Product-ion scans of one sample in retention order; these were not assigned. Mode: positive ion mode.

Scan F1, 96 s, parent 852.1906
229.1552 : 100; 231.1697 : 49; 86.0962 : 25; 230.1574 : 20; 622.0338 : 11; 232.1708 : 5; 87.0997 : 2

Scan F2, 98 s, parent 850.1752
229.1547 : 100; 231.1702 : 19; 230.1570 : 11; 86.0972 : 8; 622.0210 : 5; 232.1773 : 3

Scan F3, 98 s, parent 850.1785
229.1547 : 100; 231.1696 : 19; 230.1584 : 12; 86.0960 : 7; 622.0289 : 6

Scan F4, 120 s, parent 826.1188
622.0289 : 100; 188.0709 : 30; 623.0314 : 15; 205.0972 : 13; 189.0737 : 4; 146.0612 : 3; 540.0096 : 2

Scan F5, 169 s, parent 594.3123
245.1139 : 100; 583.3220 : 27; 455.2615 : 19; 342.1814 : 18; 246.1176 : 15; 86.0958 : 9; 307.1663 : 9; 472.2892 : 9; 343.1823 : 8; 584.3269 : 8

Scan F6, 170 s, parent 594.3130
245.1140 : 100; 583.3262 : 28; 342.1801 : 15; 246.1170 : 14; 455.2637 : 14; 86.0968 : 12; 307.1639 : 10; 120.0822 : 9; 343.1872 : 8; 472.2936 : 8

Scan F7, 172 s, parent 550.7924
230.1142 : 100; 337.2246 : 41; 365.2174 : 23; 235.1448 : 18; 183.1495 : 13; 252.1333 : 13; 217.1336 : 12; 399.2035 : 11; 231.1178 : 10; 155.0821 : 9

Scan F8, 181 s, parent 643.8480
344.1819 : 100; 583.3256 : 56; 227.1033 : 44; 455.2668 : 33; 342.1810 : 30; 584.3268 : 29; 199.1067 : 25; 345.1859 : 25; 229.1182 : 21; 427.2687 : 21

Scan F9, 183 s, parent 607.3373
230.1119 : 100; 337.2184 : 62; 365.2193 : 57; 213.1613 : 51; 136.0814 : 33; 86.0959 : 23; 129.1019 : 23; 245.1160 : 23; 261.1247 : 22; 217.1335 : 21

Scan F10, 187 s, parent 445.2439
136.0747 : 100; 229.1551 : 80; 235.1438 : 60; 383.2278 : 42; 217.1358 : 41; 245.1281 : 38; 286.1749 : 30; 399.2058 : 29; 263.1400 : 21; 236.1476 : 20

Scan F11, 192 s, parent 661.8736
245.1134 : 100; 496.3136 : 18; 583.3256 : 17; 246.1176 : 10; 201.1202 : 10; 602.0113 : 10; 297.1996 : 9; 468.3163 : 9; 120.0815 : 8; 273.1512 : 8

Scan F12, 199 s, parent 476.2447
476.2442 : 100; 110.0705 : 28; 458.2262 : 24; 459.2354 : 21; 296.8276 : 19; 278.9369 : 18; 222.8999 : 16; 262.0629 : 16; 265.1095 : 16; 407.6582 : 16

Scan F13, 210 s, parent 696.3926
245.1141 : 100; 200.1400 : 31; 638.3466 : 24; 583.3228 : 23; 584.3298 : 18; 455.2596 : 17; 86.0965 : 15; 486.2651 : 10; 159.1112 : 8; 195.1159 : 7

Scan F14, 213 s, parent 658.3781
245.1160 : 100; 228.1756 : 23; 258.1077 : 20; 523.8412 : 20; 211.1470 : 17; 232.0441 : 17; 266.1197 : 16; 529.7705 : 16; 141.0692 : 15; 167.1223 : 15

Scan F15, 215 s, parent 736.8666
736.8605 : 100; 120.0814 : 54; 201.1233 : 36; 276.1346 : 32; 625.3218 : 31; 433.6941 : 28; 733.2514 : 27; 500.2849 : 27; 490.2051 : 26; 508.2618 : 26

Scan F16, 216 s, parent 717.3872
245.1135 : 100; 508.2750 : 64; 409.2065 : 62; 583.3242 : 52; 381.2151 : 34; 584.3273 : 22; 509.2786 : 21; 455.2639 : 20; 607.3455 : 19; 246.1171 : 15

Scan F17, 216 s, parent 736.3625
736.3627 : 100; 86.0605 : 20; 84.0788 : 19; 600.3049 : 18; 86.0982 : 17; 475.8633 : 17; 582.2999 : 16; 672.8400 : 16; 497.2613 : 15; 169.0986 : 15

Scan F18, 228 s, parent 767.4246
508.2747 : 100; 344.1808 : 96; 583.3249 : 66; 409.2095 : 64; 227.1019 : 43; 169.1326 : 29; 509.2697 : 27; 455.2632 : 23; 86.0968 : 21; 608.3543 : 21

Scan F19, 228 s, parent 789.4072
786.3981 : 100; 785.9050 : 55; 789.4011 : 51; 786.8914 : 46; 737.3732 : 25; 169.1314 : 24; 86.0948 : 19; 732.3548 : 18; 298.9900 : 18; 196.1291 : 17

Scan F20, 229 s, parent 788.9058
786.3918 : 100; 785.9016 : 88; 788.9032 : 57; 786.8962 : 37; 532.2668 : 20; 409.2080 : 19; 120.0803 : 19; 692.6830 : 18; 661.0085 : 15; 736.3796 : 15

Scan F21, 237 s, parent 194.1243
135.0434 : 100; 107.0497 : 89; 123.9659 : 14; 116.9970 : 12; 82.9306 : 11; 108.0544 : 10; 84.9596 : 9; 124.0019 : 8; 134.9239 : 8; 176.0732 : 8

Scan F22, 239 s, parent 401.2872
401.2872 : 100; 115.9581 : 15; 353.9489 : 5; 247.9318 : 4; 339.9844 : 4; 253.0924 : 3; 159.0968 : 3; 147.1113 : 3; 189.9397 : 3; 331.9442 : 3

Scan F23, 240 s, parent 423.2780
351.2350 : 100; 369.2403 : 29; 90.9767 : 22; 241.1235 : 17; 323.2227 : 17; 176.8927 : 15; 333.2273 : 15; 264.1201 : 14; 359.2561 : 14; 145.1044 : 14

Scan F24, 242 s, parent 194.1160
135.0447 : 100; 107.0479 : 45; 90.9052 : 7; 81.0335 : 6; 109.0745 : 5; 124.9783 : 5; 186.0463 : 5; 140.9535 : 5; 138.0214 : 5; 189.9684 : 5

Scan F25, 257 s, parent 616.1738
477.9934 : 100; 616.1802 : 84; 540.0054 : 74; 558.0090 : 51; 558.1744 : 41; 475.9914 : 37; 557.1585 : 32; 331.9496 : 30; 391.9716 : 28; 143.1195 : 24

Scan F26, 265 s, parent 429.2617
429.2600 : 100; 391.1935 : 17; 251.0944 : 13; 141.1053 : 12; 215.0699 : 12; 187.0321 : 11; 320.9146 : 11; 249.1546 : 10; 367.1527 : 10; 128.1067 : 10

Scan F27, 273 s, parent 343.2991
240.2309 : 100; 241.2346 : 28; 203.0651 : 12; 232.1488 : 12; 282.9008 : 11; 84.9583 : 10; 142.9284 : 10; 239.1802 : 10; 117.9981 : 10; 278.0294 : 10

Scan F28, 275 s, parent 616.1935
540.0110 : 100; 557.1562 : 64; 558.0286 : 58; 558.1603 : 57; 351.9580 : 56; 455.9904 : 43; 353.9600 : 42; 288.9348 : 41; 349.9672 : 40; 415.9801 : 38

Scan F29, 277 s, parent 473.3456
473.3469 : 100; 243.0263 : 12; 147.0030 : 10; 220.8878 : 9; 164.9188 : 9; 131.9824 : 8; 374.8827 : 8; 304.9555 : 7; 413.2271 : 7; 271.1511 : 7

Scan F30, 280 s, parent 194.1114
135.0427 : 100; 107.0477 : 53; 136.0482 : 13; 84.0805 : 8; 108.0505 : 6; 181.1279 : 6; 95.0492 : 5; 98.0609 : 5; 133.0987 : 5; 79.0526 : 5

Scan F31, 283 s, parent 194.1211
135.0447 : 100; 107.0492 : 71; 136.0446 : 14; 194.1187 : 11; 108.0540 : 10; 80.9949 : 7; 93.0681 : 6; 149.1058 : 5; 154.9467 : 5; 135.9971 : 5

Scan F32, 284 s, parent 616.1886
540.0023 : 100; 475.9879 : 69; 477.9904 : 57; 558.0111 : 49; 557.1675 : 48; 393.9742 : 42; 614.1755 : 38; 290.0216 : 32; 269.0449 : 27; 457.1087 : 24

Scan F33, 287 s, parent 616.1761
540.0179 : 100; 557.1688 : 71; 413.9747 : 50; 558.0198 : 42; 559.1688 : 42; 477.9817 : 32; 308.0062 : 30; 451.3750 : 30; 248.9867 : 28; 455.1637 : 28

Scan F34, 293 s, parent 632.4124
355.2636 : 100; 465.2521 : 27; 356.2665 : 22; 373.2733 : 20; 447.2414 : 19; 431.2783 : 16; 466.2568 : 9; 483.2612 : 7; 432.2763 : 5; 374.2787 : 5

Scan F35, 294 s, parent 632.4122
355.2628 : 100; 356.2666 : 29; 465.2526 : 27; 431.2762 : 23; 447.2422 : 21; 373.2738 : 15; 432.2793 : 7; 466.2499 : 6; 337.2534 : 5; 448.2428 : 5

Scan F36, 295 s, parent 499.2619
453.2597 : 100; 454.2672 : 26; 455.2652 : 10; 427.1942 : 8; 447.2382 : 8; 471.2681 : 5; 454.2104 : 5; 176.9776 : 4; 456.2700 : 3; 402.2189 : 3

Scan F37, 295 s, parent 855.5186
855.5294 : 100; 465.2542 : 57; 447.2451 : 36; 453.2577 : 20; 466.2493 : 11; 448.2559 : 9; 483.2620 : 8; 431.2728 : 6; 575.1852 : 6; 785.4730 : 6

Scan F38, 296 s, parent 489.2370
453.2572 : 100; 431.2773 : 81; 80.9474 : 68; 447.2414 : 62; 465.2487 : 61; 429.2269 : 30; 432.2792 : 26; 433.2452 : 24; 448.2472 : 19; 82.9453 : 19

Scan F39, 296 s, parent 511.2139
453.2594 : 100; 465.2554 : 31; 466.2117 : 29; 447.2440 : 28; 445.2076 : 25; 454.2729 : 19; 466.2643 : 17; 434.2049 : 14; 403.2165 : 14; 448.2520 : 14

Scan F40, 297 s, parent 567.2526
453.2560 : 100; 431.2850 : 25; 454.2561 : 24; 465.2500 : 20; 254.9607 : 17; 565.3252 : 14; 497.6932 : 13; 113.0541 : 11; 213.1566 : 11; 471.2700 : 11

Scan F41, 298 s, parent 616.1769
616.1754 : 100; 557.1719 : 67; 540.0049 : 48; 477.9954 : 40; 431.2779 : 26; 274.9336 : 22; 467.2817 : 22; 211.1395 : 20; 246.9304 : 20; 477.1965 : 19

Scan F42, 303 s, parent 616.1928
540.0051 : 100; 558.0148 : 67; 478.0009 : 38; 557.1658 : 34; 415.9706 : 30; 455.9821 : 30; 287.9545 : 27; 429.9677 : 25; 412.8899 : 23; 476.0019 : 23

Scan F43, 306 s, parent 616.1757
616.1714 : 100; 558.0114 : 39; 557.1581 : 36; 214.9182 : 28; 558.1653 : 28; 559.1688 : 28; 495.9987 : 26; 128.9540 : 26; 540.0131 : 25; 244.9341 : 25

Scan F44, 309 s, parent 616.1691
616.1764 : 100; 557.1612 : 65; 540.0012 : 60; 477.9933 : 40; 558.1606 : 32; 498.1647 : 24; 269.9406 : 20; 331.9546 : 18; 199.1889 : 16; 432.2871 : 16

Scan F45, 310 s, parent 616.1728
616.1763 : 100; 558.1696 : 30; 557.1608 : 25; 540.0068 : 25; 331.9578 : 12; 287.9524 : 11; 572.1396 : 10; 555.1563 : 9; 558.0294 : 8; 226.9559 : 8

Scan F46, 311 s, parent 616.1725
616.1752 : 100; 557.1605 : 58; 539.9969 : 25; 558.1701 : 21; 614.1744 : 17; 331.9516 : 12; 477.9812 : 12; 475.9903 : 10; 448.8397 : 8; 559.1728 : 8

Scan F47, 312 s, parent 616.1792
616.1770 : 100; 557.1607 : 53; 558.1700 : 13; 555.1657 : 10; 540.0032 : 8; 572.1458 : 8; 261.1596 : 7; 477.9945 : 7; 559.1608 : 7; 393.9697 : 6

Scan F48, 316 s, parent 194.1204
135.0439 : 100; 107.0490 : 94; 149.1083 : 11; 108.0532 : 8; 156.0624 : 6; 90.9042 : 4; 137.9670 : 4

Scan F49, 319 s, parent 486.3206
486.3226 : 100; 468.3132 : 22; 288.8951 : 15; 461.1295 : 15; 397.2865 : 14; 241.9348 : 13; 318.9705 : 13; 362.8897 : 13; 210.9111 : 11; 263.1786 : 11

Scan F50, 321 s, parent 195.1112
135.0453 : 100; 107.0487 : 97; 136.0471 : 18; 79.0534 : 7; 98.0638 : 7; 165.9738 : 7; 192.9564 : 7; 80.9487 : 7; 96.0825 : 7; 171.0154 : 6

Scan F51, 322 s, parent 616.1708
616.1763 : 100; 557.1623 : 82; 558.1653 : 28; 614.1847 : 13; 572.1516 : 9; 555.1724 : 8; 477.9880 : 8; 559.1721 : 8; 331.9585 : 7; 558.0187 : 7

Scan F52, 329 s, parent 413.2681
413.2701 : 100; 119.0849 : 27; 95.0826 : 13; 150.0096 : 13; 314.2138 : 12; 120.0899 : 11; 351.1357 : 9; 343.0666 : 9; 282.8540 : 7; 318.0810 : 7

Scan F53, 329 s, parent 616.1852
557.1664 : 100; 540.0067 : 35; 558.1697 : 33; 477.9834 : 17; 572.1518 : 13; 413.9769 : 11; 437.1931 : 11; 351.9595 : 11; 290.9188 : 9; 544.1699 : 8

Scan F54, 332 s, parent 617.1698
540.0059 : 100; 558.0176 : 47; 557.1630 : 40; 477.9868 : 35; 617.1771 : 26; 475.9932 : 23; 393.9685 : 22; 455.9840 : 22; 558.1672 : 17; 331.9492 : 15

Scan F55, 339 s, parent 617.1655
540.0053 : 100; 557.1580 : 58; 477.9876 : 30; 558.0119 : 24; 393.9745 : 18; 455.9877 : 18; 558.1629 : 18; 476.0071 : 14; 415.9766 : 14; 457.9865 : 11

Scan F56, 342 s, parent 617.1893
540.0061 : 100; 557.1609 : 66; 475.9867 : 36; 415.9733 : 32; 558.0154 : 31; 558.1618 : 28; 393.9675 : 26; 477.9901 : 24; 353.9565 : 16; 455.9881 : 15

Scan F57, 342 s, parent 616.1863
616.1810 : 100; 557.1626 : 69; 558.1679 : 23; 614.1714 : 12; 540.0018 : 11; 475.9917 : 6; 477.9925 : 5; 572.1594 : 5; 558.0226 : 4; 559.1570 : 4

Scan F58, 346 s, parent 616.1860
616.1779 : 100; 557.1624 : 45; 558.1666 : 21; 614.1779 : 7; 572.1470 : 7; 540.0042 : 6; 476.0056 : 6; 559.1710 : 5; 413.9752 : 4; 269.9476 : 4

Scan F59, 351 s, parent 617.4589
540.0070 : 100; 557.1671 : 53; 558.0184 : 50; 477.9903 : 42; 475.9956 : 39; 455.9906 : 29; 617.4659 : 25; 413.9757 : 25; 393.9713 : 22; 558.1736 : 20

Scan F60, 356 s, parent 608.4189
357.2793 : 100; 358.2813 : 21; 449.2573 : 19; 467.2713 : 10; 431.2518 : 9; 339.2682 : 8; 412.2731 : 6; 450.2685 : 6; 412.7765 : 4; 321.2584 : 4

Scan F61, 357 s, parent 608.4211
357.2796 : 100; 358.2848 : 24; 431.2473 : 18; 449.2602 : 15; 467.2659 : 15; 450.2596 : 10; 412.2736 : 8; 339.2689 : 6; 247.1691 : 6; 359.2829 : 4

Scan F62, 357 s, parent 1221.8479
829.5558 : 100; 830.5594 : 61; 437.2647 : 52; 825.5472 : 16; 824.5413 : 16; 831.5672 : 15; 438.2683 : 12; 823.5376 : 5; 826.5555 : 5; 827.5396 : 4

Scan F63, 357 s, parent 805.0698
415.2822 : 100; 416.2862 : 22; 433.2932 : 16; 434.2955 : 4; 417.2878 : 3; 357.2810 : 2

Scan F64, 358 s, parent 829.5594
437.2645 : 100; 438.2660 : 20; 437.1942 : 17; 415.2796 : 12; 438.1984 : 5; 455.2743 : 4; 436.2785 : 4; 435.2483 : 3; 757.5251 : 3; 829.5573 : 3

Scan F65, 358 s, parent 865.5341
473.2425 : 100; 475.2402 : 31; 437.2629 : 28; 474.2484 : 20; 476.2434 : 13; 80.9472 : 11; 82.9446 : 10; 438.2664 : 9; 415.2829 : 6; 431.2592 : 5

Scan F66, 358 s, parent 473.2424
437.2657 : 100; 431.2489 : 54; 415.2762 : 45; 80.9459 : 37; 413.2365 : 34; 82.9431 : 33; 467.2744 : 22; 354.1793 : 13; 156.9804 : 13; 307.1124 : 10

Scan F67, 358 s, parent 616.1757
616.1741 : 100; 557.1658 : 29; 558.1724 : 18; 614.1747 : 5; 393.9749 : 5; 572.1536 : 5; 540.0059 : 5; 555.1788 : 4; 573.1443 : 4; 559.1646 : 3

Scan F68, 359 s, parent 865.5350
473.2422 : 100; 475.2380 : 41; 474.2444 : 37; 437.2678 : 23; 476.2390 : 17; 82.9444 : 12; 623.8354 : 7; 188.1014 : 7; 851.5723 : 7; 366.9141 : 7

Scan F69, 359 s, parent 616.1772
616.1787 : 100; 557.1630 : 62; 558.1661 : 28; 540.0080 : 17; 437.2599 : 10; 614.1769 : 7; 558.0267 : 5; 393.9704 : 5; 555.1644 : 5; 415.2790 : 4

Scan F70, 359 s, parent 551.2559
437.2632 : 100; 438.2706 : 45; 415.2761 : 32; 419.2483 : 15; 478.2878 : 14; 449.2622 : 10; 439.2603 : 10; 80.9478 : 10; 455.0065 : 10; 156.0832 : 9

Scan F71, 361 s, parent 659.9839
616.1773 : 100; 617.1741 : 31; 262.9170 : 17; 619.1710 : 13; 537.1724 : 11; 507.1747 : 11; 128.9517 : 10; 346.8679 : 10; 266.1744 : 9; 561.1489 : 9

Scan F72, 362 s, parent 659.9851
616.1753 : 100; 617.1766 : 85; 557.1630 : 37; 634.2005 : 19; 542.3373 : 18; 522.2502 : 15; 139.0395 : 13; 246.8881 : 13; 558.1642 : 12; 294.8841 : 12

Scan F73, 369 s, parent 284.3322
284.3333 : 100; 80.9465 : 15; 154.0493 : 13; 266.1319 : 11; 242.0419 : 8; 97.0649 : 8

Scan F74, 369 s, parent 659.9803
616.1798 : 100; 617.1719 : 34; 558.1674 : 22; 557.1713 : 20; 313.2754 : 16; 320.8656 : 10; 476.8440 : 9; 522.2609 : 8; 252.9100 : 7; 618.1644 : 7

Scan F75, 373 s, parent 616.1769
616.1762 : 100; 557.1617 : 50; 558.1666 : 14; 614.1794 : 9; 556.1729 : 4; 540.0036 : 4; 498.1607 : 3; 559.1779 : 3; 555.1591 : 3; 393.9699 : 3

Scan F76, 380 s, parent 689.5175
689.5172 : 100; 216.9219 : 9; 226.9515 : 7; 179.9933 : 7; 302.9020 : 5; 466.0972 : 5; 181.0854 : 4; 593.5236 : 4; 80.9447 : 4; 315.0336 : 4

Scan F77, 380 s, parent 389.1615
247.0437 : 100; 229.0348 : 87; 323.0761 : 45; 287.0497 : 37; 211.0245 : 26; 230.0373 : 22; 212.0259 : 18; 91.0546 : 16; 288.0622 : 16; 305.0670 : 15

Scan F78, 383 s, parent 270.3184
270.3166 : 100; 186.2243 : 20; 187.2212 : 12; 250.0888 : 11; 153.0706 : 8; 85.0985 : 6; 143.0828 : 6; 100.1124 : 4; 184.2036 : 4; 250.1844 : 3

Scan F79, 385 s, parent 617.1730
557.1652 : 100; 617.1791 : 71; 558.1667 : 46; 540.0056 : 45; 558.0191 : 21; 413.9752 : 19; 455.9873 : 19; 477.9881 : 15; 393.9698 : 13; 614.1884 : 13

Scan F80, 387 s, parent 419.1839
419.1845 : 100; 321.1430 : 20; 80.9459 : 20; 146.9841 : 19; 108.0802 : 13; 227.9560 : 13; 360.3267 : 13; 176.9822 : 12; 335.8003 : 11; 128.9553 : 11

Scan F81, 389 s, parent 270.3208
186.2160 : 100; 100.0752 : 45; 231.1307 : 35; 190.0960 : 34; 107.0850 : 34; 188.1457 : 34; 187.2246 : 33; 268.2336 : 33; 212.2327 : 30; 167.1045 : 27

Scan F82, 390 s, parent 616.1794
616.1771 : 100; 557.1646 : 69; 558.1631 : 21; 614.1854 : 7; 556.1824 : 3; 559.1774 : 3; 555.1689 : 2; 499.1683 : 2; 557.0428 : 2; 572.1547 : 1

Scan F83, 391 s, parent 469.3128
469.3187 : 100; 155.0086 : 13; 237.0085 : 8; 467.5101 : 8; 200.9501 : 7; 439.8378 : 6; 325.1962 : 4; 198.0913 : 4; 451.2253 : 4; 397.2332 : 4

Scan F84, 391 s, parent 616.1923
557.1620 : 100; 558.1683 : 29; 540.0137 : 13; 555.1707 : 7; 614.1872 : 6; 499.1671 : 6; 559.1808 : 5; 498.1589 : 5; 544.1508 : 4; 477.9907 : 3

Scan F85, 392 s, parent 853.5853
853.5789 : 100; 226.9546 : 25; 184.0771 : 23; 310.9235 : 17; 678.1757 : 14; 669.3564 : 12; 437.1720 : 12; 716.7498 : 12; 722.8552 : 11; 276.9464 : 11

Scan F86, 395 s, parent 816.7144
184.0733 : 100; 185.0764 : 9; 200.9486 : 6; 753.4063 : 4; 478.4261 : 3; 297.1500 : 3; 813.5753 : 3; 226.9521 : 3; 218.9164 : 3; 336.9250 : 3

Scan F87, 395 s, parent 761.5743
761.5741 : 100; 226.9472 : 17; 128.9533 : 16; 371.1779 : 15; 687.7455 : 14; 233.9588 : 14; 352.8874 : 14; 216.9424 : 13; 719.5269 : 13; 445.1785 : 11

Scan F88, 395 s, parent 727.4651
727.4673 : 100; 226.9502 : 26; 320.8599 : 23; 200.9533 : 22; 416.2872 : 14; 416.9026 : 14; 242.8493 : 13; 455.0334 : 13; 679.1570 : 13; 554.1387 : 11

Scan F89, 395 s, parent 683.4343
683.4357 : 100; 521.1402 : 18; 612.2030 : 18; 200.9549 : 17; 90.9769 : 15; 345.2410 : 15; 352.8959 : 14; 499.1725 : 13; 594.1701 : 13; 157.1009 : 11

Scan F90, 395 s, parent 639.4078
639.4094 : 100; 200.9499 : 18; 313.2702 : 16; 461.8300 : 15; 199.0873 : 14; 578.5067 : 14; 123.1170 : 12; 386.0978 : 12; 106.9628 : 12; 128.9528 : 11

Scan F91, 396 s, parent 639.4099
639.4067 : 100; 313.2711 : 17; 200.9508 : 12; 256.0992 : 8; 302.8554 : 8; 110.0672 : 7; 172.9891 : 6; 226.9529 : 6; 388.8034 : 6; 567.4385 : 6

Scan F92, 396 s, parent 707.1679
707.1682 : 100; 242.9450 : 19; 521.1434 : 18; 244.9805 : 15; 373.2692 : 15; 147.0847 : 14; 639.4083 : 14; 227.9609 : 13; 620.4092 : 13; 660.1376 : 11

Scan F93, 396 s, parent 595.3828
595.3825 : 100; 184.8892 : 26; 252.8763 : 26; 226.9508 : 14; 268.9379 : 13; 408.8542 : 8; 158.9604 : 8; 355.3141 : 7; 213.0575 : 7; 410.1163 : 6

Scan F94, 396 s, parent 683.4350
683.4324 : 100; 226.9514 : 22; 656.1635 : 12; 663.4875 : 11; 522.1444 : 10; 254.9022 : 9; 657.1742 : 9; 273.0194 : 8; 184.9738 : 8; 592.1740 : 8

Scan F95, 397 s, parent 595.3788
595.3829 : 100; 184.8880 : 18; 200.9514 : 17; 252.8749 : 13; 185.8863 : 8; 128.9535 : 7; 346.7935 : 7; 214.0575 : 6; 322.8676 : 6; 158.9630 : 5

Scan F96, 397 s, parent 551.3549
551.3551 : 100; 496.0641 : 19; 210.0550 : 16; 268.2036 : 12; 158.9622 : 11; 242.8487 : 11; 548.3934 : 10; 331.2244 : 9; 463.0836 : 9; 128.9528 : 8

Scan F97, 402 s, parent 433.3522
90.9762 : 100; 226.9485 : 18; 184.8896 : 16; 430.3231 : 13; 158.9632 : 12; 252.8762 : 10; 322.8556 : 8; 128.9478 : 8; 145.1213 : 8; 228.9993 : 8

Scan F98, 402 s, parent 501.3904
158.9645 : 100; 90.9775 : 54; 252.8822 : 29; 184.8915 : 25; 226.9462 : 14; 86.0612 : 14; 298.0652 : 11; 301.2174 : 11; 435.2269 : 11; 467.8022 : 10

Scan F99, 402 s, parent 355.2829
355.2816 : 100; 216.9237 : 13; 184.8942 : 10; 97.1034 : 10; 179.1060 : 9; 101.0406 : 8; 135.1165 : 8; 93.0696 : 8; 149.0658 : 8; 147.1187 : 7

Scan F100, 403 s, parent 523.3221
455.3328 : 100; 184.8859 : 22; 252.8774 : 19; 456.3350 : 18; 184.0742 : 11; 521.3393 : 10; 299.0562 : 9; 498.8072 : 8; 485.8020 : 7; 255.0998 : 6

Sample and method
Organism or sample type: Bacteroides fragilis
Instrument: maXis
Sample: extract: methanol; medium: reinforced clostridial medium with bile salts; method: polar C18 reverse phase, positive ESI, maXis Q-ToF; material: bacterial culture; time: 72 h anaerobic incubation; strain: Bacteroides fragilis CL05T00C42
Study: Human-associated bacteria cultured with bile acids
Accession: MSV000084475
